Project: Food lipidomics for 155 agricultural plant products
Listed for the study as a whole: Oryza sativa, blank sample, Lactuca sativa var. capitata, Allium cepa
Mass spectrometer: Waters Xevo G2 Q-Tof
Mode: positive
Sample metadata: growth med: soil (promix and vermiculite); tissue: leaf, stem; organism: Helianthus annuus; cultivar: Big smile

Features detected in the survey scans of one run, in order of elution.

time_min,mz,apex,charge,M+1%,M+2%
10.34,962.914,4.2e2,-,-,-
10.34,171.155,3.4e2,-,-,-
10.35,188.954,3.9e2,-,-,-
10.35,190.959,7.1e2,-,-,-
10.35,758.571,6.4e2,-,-,-
10.35,279.162,4.9e2,-,-,-
10.35,129.106,4.8e2,-,-,-
10.36,712.481,9.5e2,-,-,-
10.36,649.684,8.1e2,1,55,-
10.36,241.204,3.3e2,-,-,-
10.36,575.489,5.1e2,-,-,-
10.37,688.489,6.1e2,-,-,-
10.37,171.149,4.4e2,-,-,-
10.37,962.897,9.9e2,1,25,-
10.37,871.568,9.5e2,-,-,-
10.37,149.027,4.8e2,-,-,-
10.37,1003.931,3.6e2,1,52,-
10.37,780.548,3.5e2,-,-,-
10.38,183.153,3.6e2,-,-,-
10.38,688.472,6.7e2,-,-,-
10.38,392.293,4.6e2,-,-,-
10.38,713.489,3.7e2,-,-,-
10.39,536.433,5.4e2,-,-,-
10.39,690.505,1.6e3,-,-,-
10.40,130.055,3.9e2,-,-,-
10.40,692.533,5.5e2,-,-,-
10.40,695.469,4.2e2,-,-,-
10.40,575.500,4.0e2,-,-,-
10.40,1492.085,3.3e2,-,-,-
10.40,392.288,4.7e2,-,-,-
10.41,409.376,6.0e2,-,-,-
10.41,717.431,3.5e2,-,-,-
10.41,976.709,3.4e2,-,-,-
10.41,1002.923,6.9e2,-,-,-
10.41,977.711,5.7e2,-,-,-
10.41,756.550,3.7e2,-,-,-
10.41,537.441,3.4e2,-,-,-
10.42,962.904,6.2e2,-,-,-
10.42,927.855,5.9e2,-,-,-
10.42,928.865,5.7e2,-,-,-
